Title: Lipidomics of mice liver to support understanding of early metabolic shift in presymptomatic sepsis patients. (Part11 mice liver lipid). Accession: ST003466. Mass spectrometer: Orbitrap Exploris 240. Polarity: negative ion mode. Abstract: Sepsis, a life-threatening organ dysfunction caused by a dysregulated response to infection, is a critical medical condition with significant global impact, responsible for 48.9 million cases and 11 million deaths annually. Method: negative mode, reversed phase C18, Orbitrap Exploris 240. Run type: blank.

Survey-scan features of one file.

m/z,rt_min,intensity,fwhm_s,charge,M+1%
650.805,5.62,3.1e4,7,-,-
650.798,5.63,3.6e4,20,-,-
702.748,5.63,2.7e4,5,-,-
588.821,5.64,3.5e4,23,-,-
786.773,5.64,2.5e4,6,-,-
391.887,5.65,3.3e4,21,-,-
618.783,5.65,3.1e4,6,-,-
340.203,5.65,2.4e4,5,-,-
496.103,5.66,3.8e4,13,-,-
593.853,5.67,3.3e4,16,-,-
348.928,5.68,2.5e4,9,-,-
500.845,5.70,2.6e4,7,-,-
716.779,5.71,3.4e4,14,-,-
826.750,5.71,2.8e4,4,-,-
840.009,5.71,2.5e4,6,-,-
280.825,5.72,3.3e4,119,-,-
231.871,5.72,3.2e4,21,-,-
541.839,5.72,2.6e4,40,-,-
311.875,5.73,2.8e4,6,-,-
829.115,5.75,4.7e4,9,1,55
216.937,5.75,2.9e4,105,-,-
582.811,5.75,2.5e4,6,-,-
441.892,5.76,3.2e4,38,-,-
246.965,5.76,3.0e4,23,-,-
758.764,5.76,2.9e4,6,-,-
320.849,5.76,2.6e4,14,-,-
774.745,5.77,3.2e4,14,-,-
590.834,5.77,3.2e4,10,-,-
227.494,5.77,2.6e4,30,-,-
427.858,5.78,2.9e4,25,-,-
729.177,5.78,2.6e4,19,-,-
227.796,5.79,3.0e4,13,-,-
718.784,5.79,2.8e4,14,-,-
625.803,5.79,2.7e4,15,-,-
640.838,5.79,2.5e4,4,-,-
588.820,5.81,4.1e4,16,-,-
367.906,5.81,2.9e4,27,-,-
616.224,5.81,2.6e4,25,-,-
526.849,5.81,2.5e4,5,-,-
572.791,5.82,3.0e4,14,-,-
344.884,5.82,3.0e4,38,-,-
476.852,5.82,2.8e4,19,-,-
241.946,5.83,3.0e4,5,-,-
336.931,5.84,2.7e4,22,-,-
842.733,5.84,2.5e4,15,-,-
432.857,5.85,4.3e4,19,-,-
504.864,5.85,4.1e4,25,-,-
225.002,5.85,2.8e4,3,-,-
690.778,5.85,2.6e4,23,-,-
690.843,5.87,3.4e4,7,-,-
650.798,5.88,2.6e4,9,-,-
366.911,5.88,2.5e4,5,-,-
324.882,5.90,2.5e4,7,-,-
618.783,5.91,3.3e4,8,-,-
848.749,5.91,2.8e4,7,-,-
374.846,5.92,2.4e4,6,-,-
299.919,5.93,2.7e4,13,-,-
341.913,5.94,3.8e4,46,-,-
526.850,5.94,2.7e4,5,-,-
544.840,5.95,2.9e4,42,-,-
326.904,5.95,2.8e4,40,-,-
227.495,5.95,2.7e4,21,-,-
622.791,5.96,2.7e4,11,-,-
780.763,5.96,2.6e4,5,-,-
690.844,5.96,2.5e4,5,-,-
790.783,5.97,3.0e4,36,-,-
330.877,5.98,2.8e4,4,-,-
401.882,5.98,2.7e4,23,-,-
371.901,5.98,2.4e4,8,-,-
729.177,6.00,2.8e4,26,-,-
320.849,6.00,2.5e4,5,-,-
216.846,6.03,2.8e4,5,-,-
684.826,6.04,3.8e4,20,-,-
427.858,6.04,3.5e4,21,-,-
605.810,6.04,2.5e4,5,-,-
706.759,6.05,3.0e4,7,-,-
324.942,6.05,2.9e4,11,-,-
231.871,6.05,2.9e4,24,-,-
250.980,6.05,2.6e4,29,-,-
310.906,6.05,2.6e4,7,-,-
548.851,6.06,2.5e4,4,-,-
461.116,6.07,3.0e4,33,-,-
515.115,6.07,2.7e4,5,-,-
640.837,6.08,3.3e4,7,-,-
233.155,6.08,3.3e4,41,-,-
630.805,6.08,3.0e4,39,-,-
253.960,6.10,2.9e4,12,-,-
616.839,6.10,2.8e4,11,-,-
544.840,6.11,3.2e4,4,-,-
374.846,6.11,3.1e4,21,-,-
728.812,6.11,2.6e4,14,-,-
562.817,6.11,2.5e4,28,-,-
348.928,6.11,2.4e4,10,-,-
826.750,6.12,3.6e4,11,-,-
260.932,6.12,3.0e4,11,-,-
568.832,6.12,2.4e4,14,-,-
525.866,6.13,2.7e4,7,-,-
590.834,6.13,2.6e4,23,-,-
956.074,6.14,4.8e4,6,-,-
786.771,6.14,2.8e4,9,-,-
